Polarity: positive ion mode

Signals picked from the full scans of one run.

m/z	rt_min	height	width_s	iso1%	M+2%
624.641	16.06	5.1e1	12	-	-
595.602	16.06	5.0e1	12	-	-
537.524	16.06	3.5e1	12	-	-
692.707	16.06	3.3e1	5	-	-
575.535	16.06	3.2e1	10	-	-
639.665	16.06	2.3e1	4	-	-
100.014	16.06	2.2e1	6	-	-
284.914	16.06	2.2e1	18	-	-
217.110	16.06	1.4e1	8	-	-
563.528	16.07	3.6e1	3	-	-
528.544	16.07	2.6e1	4	-	-
684.643	16.07	2.4e1	6	-	-
720.736	16.07	2.2e1	6	-	-
518.468	16.07	2.1e1	5	-	-
616.582	16.08	5.3e1	5	-	-
664.671	16.08	4.8e1	11	-	-
565.546	16.08	4.4e1	4	-	-
577.547	16.08	3.2e1	3	-	-
535.507	16.08	3.1e1	6	-	-
525.524	16.08	2.3e1	6	-	-
653.668	16.08	1.6e1	3	-	-
576.551	16.08	7.2e1	11	-	-
603.565	16.08	3.8e1	4	-	-
551.537	16.08	3.4e1	12	-	-
656.609	16.08	3.0e1	4	-	-
651.654	16.08	3.0e1	3	-	-
597.616	16.08	2.7e1	7	-	-
186.980	16.08	2.4e1	8	-	-
536.520	16.09	5.6e1	20	-	-
588.542	16.09	4.5e1	9	-	-
391.280	16.09	1.5e1	5	-	-
648.643	16.10	5.7e1	16	-	-
607.599	16.10	4.5e1	10	-	-
631.605	16.10	3.3e1	6	-	-
625.649	16.10	2.7e1	4	-	-
572.511	16.10	2.3e1	4	-	-
556.457	16.10	1.7e1	5	-	-
702.690	16.11	3.4e1	4	-	-
182.193	16.11	3.0e1	5	-	-
223.987	16.11	1.9e1	4	-	-
708.502	16.11	1.6e1	3	-	-
355.277	16.11	1.6e1	3	-	-
182.966	16.12	4.1e1	8	-	-
652.671	16.12	3.7e1	5	-	-
498.513	16.12	3.4e1	7	-	-
718.710	16.12	2.4e1	7	-	-
142.993	16.12	2.2e1	4	-	-
553.555	16.13	4.3e1	8	-	-
680.701	16.13	3.6e1	5	-	-
523.500	16.13	2.8e1	3	-	-
677.680	16.13	2.6e1	5	-	-
443.331	16.13	2.0e1	9	-	-
554.568	16.13	6.6e1	13	-	-
636.647	16.13	6.1e1	15	-	-
660.634	16.13	5.6e1	12	-	-
602.561	16.13	5.2e1	13	-	-
630.590	16.13	4.2e1	4	-	-
628.574	16.13	4.1e1	5	-	-
617.586	16.13	3.5e1	6	-	-
686.649	16.13	2.9e1	3	-	-
732.739	16.13	2.0e1	5	-	-
720.745	16.13	1.4e1	4	-	-
568.583	16.14	6.7e1	10	-	-
552.555	16.14	6.7e1	9	-	-
313.252	16.14	4.8e1	10	-	-
676.660	16.14	4.5e1	10	-	-
621.614	16.14	4.2e1	8	-	-
690.692	16.14	3.9e1	11	-	-
549.514	16.14	3.0e1	6	-	-
573.507	16.14	2.3e1	6	-	-
675.657	16.14	2.3e1	5	-	-
407.325	16.14	1.4e1	3	-	-
574.537	16.15	4.6e1	8	-	-
572.516	16.15	2.5e1	5	-	-
635.619	16.16	4.7e1	6	-	-
629.574	16.16	4.2e1	7	-	-
656.613	16.16	4.2e1	8	-	-
357.264	16.16	3.8e1	6	-	-
642.581	16.16	3.7e1	7	62	-
141.981	16.16	3.2e1	8	-	-
563.538	16.16	3.1e1	6	-	-
704.710	16.16	2.8e1	6	-	-
103.958	16.16	2.7e1	20	-	-
691.491	16.16	1.6e1	6	-	-
582.594	16.17	7.0e1	13	-	-
634.628	16.17	6.6e1	14	-	-
406.332	16.17	4.8e1	9	-	-
607.595	16.17	4.5e1	3	-	-
688.676	16.17	3.8e1	13	-	-
556.578	16.17	3.1e1	13	-	-
653.652	16.17	2.5e1	4	-	-
659.625	16.17	2.2e1	4	-	-
928.247	16.17	1.4e1	3	-	-
576.544	16.18	6.0e1	19	-	-
524.522	16.18	5.6e1	10	-	-
646.629	16.18	5.5e1	21	51	-
586.541	16.18	3.0e1	3	-	-
186.984	16.18	2.2e1	6	-	-
184.169	16.18	1.8e1	3	-	-
662.649	16.19	5.4e1	8	-	-
570.592	16.19	2.9e1	5	-	-
645.607	16.19	2.6e1	3	-	-
597.627	16.19	2.1e1	4	-	-
301.294	16.19	5.6e1	4	-	-
579.568	16.19	5.4e1	18	-	-
565.538	16.19	4.4e1	6	-	-
251.202	16.19	4.1e1	3	-	-
563.529	16.19	3.7e1	4	-	-
240.235	16.19	3.2e1	3	-	-
540.544	16.20	5.6e1	10	-	-
250.181	16.20	4.9e1	3	-	-
644.612	16.20	4.0e1	5	-	-
617.585	16.20	3.5e1	3	-	-
702.677	16.20	3.3e1	4	-	-
507.266	16.20	2.4e1	6	-	-
506.480	16.20	1.9e1	3	-	-
595.590	16.21	4.5e1	8	-	-
637.634	16.21	3.5e1	8	-	-
634.623	16.22	6.3e1	3	-	-
596.613	16.22	5.8e1	7	-	-
588.556	16.22	5.5e1	5	-	-
445.312	16.22	2.7e1	3	-	-
385.296	16.22	2.6e1	4	-	-
561.511	16.22	2.5e1	5	-	-
677.670	16.22	2.4e1	5	-	-
742.702	16.22	1.5e1	5	-	-
672.642	16.23	3.5e1	4	-	-
182.190	16.23	3.2e1	8	-	-
703.706	16.23	1.8e1	4	-	-
102.086	16.23	1.8e1	5	-	-
571.485	16.23	1.5e1	3	-	-
614.565	16.24	4.1e1	7	-	-
223.989	16.24	2.1e1	7	-	-
492.458	16.24	2.1e1	6	-	-
526.529	16.24	5.7e1	9	-	-
661.650	16.24	3.7e1	4	-	-
670.628	16.24	3.4e1	3	-	-
551.524	16.24	3.1e1	4	-	-
508.486	16.24	2.9e1	11	-	-
705.664	16.24	2.0e1	5	-	-
557.462	16.24	1.8e1	6	-	-
407.335	16.24	1.7e1	3	-	-
582.588	16.25	6.8e1	10	-	-
554.564	16.25	5.9e1	5	-	-
605.578	16.25	4.5e1	11	-	-
658.610	16.25	4.1e1	5	-	-
546.501	16.25	2.7e1	3	-	-
532.478	16.25	2.6e1	7	-	-
145.961	16.25	1.9e1	4	-	-
630.600	16.26	6.1e1	6	-	-
374.109	16.26	5.0e1	4	-	-
170.102	16.26	1.5e1	5	-	-
357.070	16.27	6.2e1	2	-	-
653.121	16.27	5.1e1	4	-	-
225.063	16.27	4.3e1	3	-	-
357.261	16.27	3.2e1	7	-	-
572.523	16.27	2.8e1	7	-	-
523.501	16.27	2.7e1	6	-	-
689.676	16.27	1.8e1	4	-	-
112.089	16.27	1.4e1	7	-	-
581.585	16.28	4.8e1	16	-	-
494.471	16.28	2.0e1	5	-	-
703.685	16.28	2.0e1	4	-	-
568.576	16.29	6.6e1	12	-	-
628.584	16.29	4.2e1	15	-	-
560.513	16.29	3.9e1	4	-	-
105.955	16.29	1.8e1	10	-	-
548.510	16.30	5.0e1	6	-	-
617.566	16.30	3.9e1	6	-	-
586.531	16.30	3.7e1	6	-	-
170.094	16.30	1.4e1	7	-	-
610.620	16.30	5.5e1	9	-	-
146.982	16.30	4.4e1	13	-	-
574.532	16.30	4.3e1	4	-	-
537.516	16.30	3.7e1	4	-	-
692.692	16.30	3.3e1	4	-	-
510.510	16.30	3.1e1	6	-	-
571.507	16.30	2.7e1	5	-	-
647.641	16.30	2.3e1	5	-	-
716.711	16.30	2.1e1	4	-	-
712.669	16.30	2.0e1	7	-	-
730.722	16.30	1.6e1	6	-	-
338.341	16.31	7.0e1	6	-	-
622.625	16.31	6.4e1	8	-	-
652.661	16.31	4.3e1	10	-	-
674.638	16.31	3.6e1	5	-	-
509.495	16.31	2.3e1	5	-	-
657.602	16.31	1.7e1	5	-	-
319.299	16.32	4.6e1	3	-	-
563.525	16.32	4.2e1	13	-	-
139.986	16.32	4.1e1	9	-	-
623.648	16.32	3.4e1	5	-	-
399.313	16.32	3.1e1	3	-	-
445.320	16.32	2.6e1	2	-	-
641.564	16.32	2.2e1	6	-	-
526.420	16.32	2.0e1	3	-	-
530.454	16.32	2.0e1	8	-	-
492.451	16.32	1.8e1	5	-	-
524.514	16.33	5.9e1	17	46	-
630.587	16.33	5.3e1	11	-	-
